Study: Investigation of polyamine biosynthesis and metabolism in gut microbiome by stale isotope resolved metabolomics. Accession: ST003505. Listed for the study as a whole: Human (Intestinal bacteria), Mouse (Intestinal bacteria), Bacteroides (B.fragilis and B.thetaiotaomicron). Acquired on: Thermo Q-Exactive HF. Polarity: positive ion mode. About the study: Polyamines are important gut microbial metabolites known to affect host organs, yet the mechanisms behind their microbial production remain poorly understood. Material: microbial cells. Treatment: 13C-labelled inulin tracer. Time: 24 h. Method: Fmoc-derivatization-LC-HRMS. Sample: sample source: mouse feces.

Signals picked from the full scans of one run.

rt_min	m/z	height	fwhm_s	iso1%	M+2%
7.80	130.1188	6.8e5	2	-	-
7.81	225.1957	5.6e5	7	-	-
7.81	102.1280	2.3e6	31	-	-
7.81	81.0704	2.2e6	1	-	-
7.81	130.1541	2.0e6	4	-	-
7.81	88.1125	2.0e6	57	-	-
7.82	334.1042	5.4e5	5	27	-
7.83	516.2098	6.3e5	4	22	-
7.83	130.1991	7.0e5	3	-	-
7.84	81.0704	2.4e6	3	-	-
7.84	427.2130	5.4e5	5	-	-
7.84	136.0214	2.0e6	6	-	-
7.84	139.1116	1.7e6	26	-	-
7.84	494.2278	9.6e5	6	32	-
7.84	425.2063	7.7e5	5	32	-
7.85	436.1942	7.6e5	6	-	-
7.85	130.1975	5.4e5	3	-	-
7.86	114.0915	3.1e6	4	-	-
7.86	80.0500	1.4e6	16	-	-
7.86	98.5123	5.8e5	7	-	-
7.87	130.1541	1.9e6	7	-	-
7.87	130.1188	7.5e5	3	-	-
7.87	149.9773	7.1e5	47	-	-
7.87	87.0809	8.8e5	46	-	-
7.88	104.0497	2.2e6	2	-	-
7.88	102.1280	2.0e6	3	-	-
7.88	91.0394	1.6e6	3	-	-
7.88	109.1014	7.3e5	49	-	-
7.88	114.0915	2.9e6	3	-	-
7.88	130.1548	2.4e6	2	-	-
7.88	272.2942	9.1e5	6	-	-
7.89	435.1907	2.5e6	7	-	-
7.89	300.2164	1.5e6	6	23	-
7.89	151.1479	6.9e5	5	-	-
7.89	130.1218	5.9e5	6	-	-
7.89	125.0960	5.1e5	16	-	-
7.89	272.1851	3.4e6	6	17	-
7.89	81.0704	2.1e6	1	-	-
7.89	136.0214	1.8e6	3	10	-
7.90	172.1694	3.3e6	6	12	-
7.90	195.1377	2.2e6	6	14	-
7.90	79.0548	1.9e6	20	10	-
7.90	277.1405	6.3e5	4	-	-
7.90	123.1169	6.0e5	49	-	-
7.91	326.1381	1.4e6	6	23	-
7.91	116.0527	1.8e6	21	9	4
7.91	91.0394	1.7e6	14	-	-
7.91	88.0761	6.5e5	49	-	-
7.91	104.0708	5.1e5	6	-	-
7.92	136.0214	2.1e6	14	-	-
7.92	87.0445	1.0e6	35	-	-
7.92	420.0926	8.7e5	6	24	-
7.92	130.1989	7.2e5	7	7	-
7.92	457.1727	5.8e5	9	35	-
7.93	348.1200	2.0e6	5	20	-
7.95	130.1223	8.7e5	8	-	-
7.96	302.2683	5.7e5	4	-	-
7.96	108.0527	1.2e6	18	-	-
7.97	191.0851	7.0e5	6	-	-
7.97	240.1014	3.4e6	5	17	-
7.97	257.1280	2.3e6	7	16	-
7.97	123.0441	1.6e6	7	8	-
7.97	226.0706	1.5e6	5	-	-
7.97	119.0493	1.2e6	5	-	-
7.97	405.1521	1.1e6	5	-	-
7.97	127.1118	8.9e5	195	-	-
7.97	398.1785	7.5e5	5	-	-
7.97	180.0802	7.4e5	7	-	-
7.97	180.0966	6.8e5	9	-	-
7.97	479.1959	6.0e5	3	50	-
7.97	180.0650	5.1e5	6	-	-
7.98	90.0554	3.3e6	2	-	-
7.99	369.2076	7.1e5	4	-	-
7.99	165.0545	3.1e6	5	-	-
7.99	397.1751	2.9e6	6	-	-
7.99	295.2870	2.5e6	8	21	36
7.99	419.1570	1.9e6	5	29	-
7.99	426.1304	1.7e6	6	30	-
7.99	373.3029	1.2e6	8	-	-
7.99	147.0439	1.0e6	5	-	-
7.99	421.1750	8.9e5	6	32	-
7.99	360.1587	7.2e5	5	18	-
7.99	121.0648	5.4e5	46	-	-
8.00	165.0910	6.9e5	6	-	-
8.00	181.0643	3.0e6	8	17	-
8.01	179.0959	2.1e6	7	-	-
8.01	214.1221	1.9e6	2	13	-
8.01	179.1500	1.5e6	4	17	-
8.01	85.0653	1.2e6	28	-	-
8.01	179.0722	8.9e5	8	-	-
8.01	176.0614	5.7e5	3	-	-
8.02	226.0197	1.5e6	6	15	-
8.02	224.1276	8.0e5	26	-	-
8.03	448.0876	1.9e6	5	-	-
8.03	405.1874	8.2e5	4	14	-
8.03	470.0696	7.4e5	5	-	-
8.03	92.0620	6.2e5	3	-	-
8.04	179.0203	8.4e5	4	-	-
8.04	143.1066	5.8e5	50	-	-
8.04	336.1109	1.5e6	6	-	-
8.04	315.1324	7.4e5	7	-	-
8.04	135.0803	7.1e5	9	-	-
8.05	337.1142	8.2e5	6	-	-
8.05	130.1189	7.4e5	4	-	-
8.05	88.0397	7.0e5	5	-	-
8.05	97.0651	5.9e5	24	-	-
8.05	217.1066	5.1e5	8	-	-
8.05	350.0782	3.4e6	7	21	9
8.05	131.1560	1.2e6	28	-	-
8.05	343.1645	6.2e5	5	-	-
8.06	372.1003	9.2e5	32	-	-
8.06	268.1327	8.8e5	6	-	-
8.07	357.1801	2.6e6	6	23	-
8.07	81.0704	2.2e6	6	-	-
8.07	179.1509	5.5e5	4	-	-
8.08	304.2993	3.2e6	5	23	-
8.08	102.1280	2.2e6	12	-	-
8.08	118.0863	1.3e6	12	-	-
8.09	130.1215	6.2e5	9	-	-
8.09	193.1009	1.7e6	5	17	-
8.09	441.2012	1.4e6	7	32	-
8.09	392.1095	5.9e5	4	24	-
8.10	271.2626	6.9e5	49	22	-
8.11	114.0915	3.0e6	15	-	-
8.11	495.1187	3.2e6	5	26	-
8.11	251.0690	1.5e6	7	12	-
8.11	256.2992	8.2e5	8	-	-
8.11	483.2118	5.3e5	9	33	-
8.13	181.0644	1.7e6	14	-	-
8.13	101.0963	1.6e6	2	-	-
8.13	80.0500	1.4e6	1	-	-
8.13	130.1540	2.0e6	6	-	-
8.15	102.1280	2.4e6	7	-	-
8.15	130.1991	7.4e5	8	-	-
8.16	275.2577	5.5e5	48	-	-
8.17	136.0213	1.8e6	7	-	-
8.17	322.1431	1.0e6	7	-	-
8.17	345.1704	1.0e6	7	-	-
8.17	130.1186	8.2e5	2	-	-
8.17	371.1957	6.8e5	9	23	-
8.17	412.3202	2.5e6	5	28	4
8.17	378.1094	2.4e6	7	23	-
8.17	701.2819	5.8e5	6	53	-
8.18	130.1542	2.2e6	10	-	-
8.18	123.1029	6.5e5	6	-	-
8.18	130.1222	6.4e5	7	-	-
8.18	179.0787	6.1e5	3	-	-
8.18	201.1957	5.8e5	6	-	-
8.19	104.0497	2.3e6	3	8	-
8.19	139.1116	1.7e6	59	12	-
8.19	119.0896	1.4e6	7	10	-
8.19	130.1987	7.5e5	4	-	-
8.20	219.0947	6.9e5	7	-	-
8.20	179.0937	5.0e5	4	-	-
8.20	81.0704	2.2e6	2	-	-
8.20	102.0633	5.3e5	12	-	-
8.21	101.0964	1.5e6	10	10	-
8.21	131.1560	1.1e6	4	-	-
8.22	89.0601	3.5e6	11	-	-
8.22	81.0704	2.1e6	2	-	-
8.22	91.0394	1.8e6	7	-	-
8.23	104.0497	2.3e6	5	-	-
8.23	116.0527	1.7e6	3	-	-
8.23	130.1184	7.5e5	3	-	-
8.24	88.1125	2.1e6	29	-	-
8.24	102.1280	2.3e6	9	-	-
8.25	97.0651	5.2e5	14	-	-
8.25	81.0704	2.4e6	4	-	-
8.25	79.0548	1.7e6	8	-	-
8.25	172.1693	1.2e6	9	12	-
8.27	80.0500	1.4e6	26	-	-
8.27	215.0431	6.2e5	5	10	-
8.28	213.0462	1.6e6	7	-	-
8.28	116.0527	1.7e6	4	-	-
8.29	91.0394	1.7e6	5	-	-
8.29	411.1908	1.5e6	7	23	-
8.29	130.1988	8.3e5	4	-	-
8.29	89.0601	3.5e6	9	-	-
8.29	95.0859	7.2e5	18	-	-
8.30	114.0915	3.1e6	6	-	-
8.30	137.1322	1.1e6	98	-	-
8.31	116.0707	2.9e6	2	-	-
8.31	130.1190	7.8e5	4	7	-
8.32	114.0915	3.0e6	1	-	-
8.32	130.1549	2.3e6	3	-	-
8.32	240.1378	1.3e6	6	19	-
8.32	161.0958	7.7e5	11	-	-
8.32	101.0964	1.6e6	2	-	-
8.33	874.4691	1.6e6	6	-	-
8.33	437.7384	1.1e6	6	62	-
8.35	130.1221	6.2e5	13	-	-
8.35	297.1328	5.5e5	6	-	-
8.35	114.0551	3.1e6	2	-	-
8.35	81.0704	2.4e6	6	9	-
8.35	875.4725	8.2e5	5	-	-
8.35	179.1062	7.6e5	5	-	-
8.35	330.3360	6.4e5	10	27	-
8.36	101.0964	1.6e6	7	-	-
8.36	896.4512	8.3e5	6	75	17
8.36	97.0651	5.3e5	13	-	-
